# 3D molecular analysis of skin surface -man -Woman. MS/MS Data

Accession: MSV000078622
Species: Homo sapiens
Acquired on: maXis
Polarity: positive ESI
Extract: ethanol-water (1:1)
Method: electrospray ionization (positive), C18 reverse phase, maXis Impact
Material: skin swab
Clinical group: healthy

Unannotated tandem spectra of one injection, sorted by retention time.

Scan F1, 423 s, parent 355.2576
97.1027   453
137.1281   359
161.1233   320
165.1651   304
193.9464   304
211.1870   289
243.8293   289
245.2320   304
263.2384   304
313.1821   374
313.2702   320
313.2994   538
326.1765   382
331.3076   312
332.3009   398
335.2132   320
349.3141   312
353.3039   999

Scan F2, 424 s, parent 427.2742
105.0672   740
107.0822   666
261.1406   795
311.2969   629
320.1588   888
321.2423   666
330.1820   851
337.9040   777
341.0906   721
357.1651   999
366.7100   833
386.1868   777
387.1908   703
388.1744   685
424.2658   795
425.2129   721
425.2714   814
425.3704   740

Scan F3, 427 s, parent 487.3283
135.0781   639
146.0168   737
155.0481   704
217.0759   688
221.1530   901
231.1457   868
234.8732   737
274.9486   671
293.2039   901
317.2034   655
327.8036   639
369.2302   885
370.2366   885
438.2560   655
445.3715   721
471.2520   770
481.3196   623
485.2781   999

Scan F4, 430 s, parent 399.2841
107.9636   803
155.9690   785
159.1215   714
209.1102   589
218.0917   571
242.0864   820
260.9514   678
271.9145   553
273.2091   660
281.2078   999
311.2864   660
312.3204   892
339.1204   696
340.8267   589
380.3960   625
386.1076   803
397.2499   731
397.2995   571

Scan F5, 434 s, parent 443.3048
155.1569   475
156.9769   445
163.1048   544
171.1054   445
173.1292   405
175.0721   425
304.9808   435
311.2945   999
312.2884   425
327.2447   534
330.8584   445
362.0598   504
374.7798   485
402.4622   475
429.4051   475
441.2474   445
441.2886   672
441.4941   465

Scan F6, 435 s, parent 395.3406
86.9972   486
105.0625   448
107.0820   411
112.1157   411
121.0997   542
123.1142   430
128.0654   458
136.0395   514
145.1006   476
161.1409   439
195.1234   495
233.2346   430
301.2975   420
357.6841   430
374.9802   504
376.7744   430
377.3239   999
393.2021   514

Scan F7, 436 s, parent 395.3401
95.0816   711
105.0674   666
110.0686   742
129.0088   666
131.0810   666
141.1709   924
160.1196   742
174.1388   636
175.1488   681
186.1360   726
187.1365   772
241.2076   999
292.9620   666
334.2742   742
349.8577   636
361.1333   681
377.2735   666
393.2889   681

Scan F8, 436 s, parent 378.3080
104.1331   381
133.0792   583
156.9522   619
171.1004   488
177.1139   500
187.1175   333
195.1196   999
205.1260   404
221.1618   654
222.1248   559
242.9757   500
253.0897   369
271.2616   571
319.2981   428
350.1928   476
351.7513   631
369.2109   702
376.2458   476

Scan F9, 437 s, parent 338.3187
107.0843   384
111.0815   428
123.1148   348
129.0970   339
135.1104   384
137.1352   607
158.9707   312
177.1588   375
185.1705   312
198.1795   321
212.2004   357
283.2871   357
296.2993   330
303.3022   634
316.2328   348
321.3122   999
322.3117   437
336.2162   366

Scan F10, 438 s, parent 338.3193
90.0648   434
134.9993   586
135.1080   456
142.1206   413
168.0913   478
199.2062   565
208.1385   586
212.1977   999
213.7865   554
239.0917   521
253.2574   543
263.2773   423
265.2638   608
283.2837   348
303.2909   391
304.3107   402
321.3199   456
322.3242   467

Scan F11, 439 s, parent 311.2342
98.9828   703
108.0834   592
161.0931   833
209.0437   592
211.1640   684
211.9079   240
224.9454   722
248.9934   629
249.2542   629
266.8415   629
275.1860   389
275.2619   500
277.1804   999
290.8977   555
308.8932   629
309.1241   592
309.1696   684

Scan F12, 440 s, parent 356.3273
125.1294   47
149.1320   44
166.9013   51
218.0914   44
233.2319   51
261.7908   47
295.0981   45
295.8062   44
303.3021   82
321.3142   112
322.3162   44
331.3165   89
338.1274   49
338.3421   999
339.3395   267
354.2759   76
354.3404   52
354.4157   52

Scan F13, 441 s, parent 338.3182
111.1150   864
135.0016   677
185.0270   576
195.1706   711
207.2176   643
209.1383   643
216.9232   593
223.2026   999
233.1528   508
265.0726   830
278.2250   660
299.2079   491
303.3087   762
303.3463   491
308.1800   864
318.0082   830
322.3742   559
330.1821   762

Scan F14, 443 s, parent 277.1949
157.0741   561
159.1386   105
197.1606   561
205.0885   999
236.2823   88
275.1129   648
275.2582   666

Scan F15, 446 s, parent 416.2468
159.0636   594
232.1694   430
245.0617   518
254.1482   708
287.1760   620
295.1960   999
313.2233   430
332.0255   557
338.3471   569
351.1878   493
352.2254   506
353.2570   417
354.2807   417
393.7507   557
405.2704   557
414.2945   468
414.3354   708
414.3674   594

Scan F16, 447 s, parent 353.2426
129.0743   511
131.0148   559
164.9120   654
195.1095   749
199.0264   594
228.9811   500
239.8709   500
254.2560   618
264.8879   500
294.2372   535
313.1788   571
313.2966   713
321.3107   523
331.3020   832
350.7776   642
351.2111   928
351.2474   571
351.2808   999

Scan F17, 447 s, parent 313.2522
135.0410   555
146.0744   729
173.0793   619
237.1109   476
239.2363   412
247.9801   555
248.0397   333
272.1702   634
277.1638   999
285.0618   729
293.2105   682
293.2821   587
311.1681   555
311.2587   619
311.3430   174

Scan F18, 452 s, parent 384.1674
95.0892   351
207.8282   459
209.8616   378
240.2315   540
243.2330   432
272.0691   621
295.2449   567
315.0056   513
323.2108   702
323.2573   473
336.1393   378
338.3450   608
338.3944   716
338.8449   365
339.3396   999
345.8560   513
368.3827   648
382.2917   432

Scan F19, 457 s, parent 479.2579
177.1165   661
192.0747   709
258.9713   596
283.1700   661
301.2841   725
308.0091   741
314.6776   983
353.2646   612
373.2063   741
413.3271   967
423.2134   645
432.8977   709
441.3485   902
443.3660   999
461.3576   741
468.8096   918
477.2152   822
477.2824   822

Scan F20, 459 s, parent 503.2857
156.0384   90
196.0894   97
254.9579   84
264.1145   86
278.1588   103
283.2600   149
315.7375   93
385.1927   84
395.2291   86
401.2300   101
449.4968   95
470.9623   84
474.9572   93
475.5645   130
492.3190   92
500.2346   86
500.8382   92
501.3742   999

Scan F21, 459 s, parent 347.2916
151.0983   862
219.0301   901
227.1958   882
233.1286   842
253.2575   940
260.9929   999
262.9514   901
270.9699   647
285.2806   999
287.1828   568
303.2390   822
320.0773   529
327.2992   666
345.0906   607
345.1497   587
345.1904   803
345.2200   666
345.2459   764

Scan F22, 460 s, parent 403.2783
76.9193   37
101.0568   45
108.0028   71
117.1466   33
135.0688   45
139.0061   41
169.9647   39
171.1004   33
171.1369   999
172.1414   117
173.1433   103
261.0797   40
262.2097   31
272.1998   47
351.2289   34
364.2411   35
384.3143   36
401.2141   41

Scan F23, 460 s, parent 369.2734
91.0517   708
107.0720   687
134.0115   729
166.0899   666
181.0368   729
224.2059   666
245.0773   833
249.0658   812
265.0500   833
271.3173   687
304.8388   479
327.2740   395
350.2751   999
352.1657   729
367.2067   729
367.2693   833
367.3013   333
367.7668   479

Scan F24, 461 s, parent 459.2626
111.0415   142
217.9619   142
226.1109   122
287.1960   139
289.2164   116
313.2103   122
339.3213   142
353.2941   136
354.2336   127
357.2027   154
401.2336   107
435.2042   125
441.3228   125
455.8010   145
456.3433   145
457.2905   210
457.3472   999
457.4766   119

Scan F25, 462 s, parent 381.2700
98.9786   719
100.9826   719
115.0832   491
195.1203   736
205.0457   807
221.0784   683
281.9282   719
378.7158   508
378.9482   491
379.1924   999
379.7545   578

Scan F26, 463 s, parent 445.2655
102.9521   557
111.0707   828
133.0820   557
197.1186   685
247.0310   656
259.1276   585
283.2564   656
329.1969   757
346.2220   799
405.2294   614
430.4034   614
434.3155   871
434.8076   642
436.0618   999
442.2719   742
443.2221   942
443.3480   728
443.4026   728

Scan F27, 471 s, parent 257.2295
86.9919   658
103.0735   582
117.0882   531
123.1165   632
131.1059   531
140.1157   506
145.1210   531
156.0781   721
171.1680   607
172.1171   468
173.1526   658
178.1641   582
201.1835   658
219.2048   999
220.2066   531
221.2267   455
237.2257   544
255.1897   518

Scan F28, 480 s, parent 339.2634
80.9148   467
171.1603   413
191.0252   282
196.8733   575
228.8156   369
236.0977   575
241.0623   619
250.1191   500
255.2440   510
263.1257   326
283.2537   347
285.8387   261
291.1831   369
293.2818   369
321.3140   369
337.1028   999
337.1755   629
337.2498   413

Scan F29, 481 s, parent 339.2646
104.0437   291
149.1283   194
152.1364   29
166.0668   274
184.1726   314
199.1473   268
245.2299   240
250.1537   297
304.3386   245
335.8588   205
337.1067   999
337.1694   154
337.1950   428
337.2681   228
337.4143   57
337.7178   126
337.7544   143

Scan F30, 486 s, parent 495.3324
119.0910   304
134.9985   582
140.0662   410
143.9963   298
157.0842   304
243.2857   450
246.1375   377
270.2559   351
270.3286   390
292.3589   351
319.2123   344
397.3125   304
448.8636   311
455.1249   999
461.8158   351
492.3448   337
493.3359   337
493.3766   556
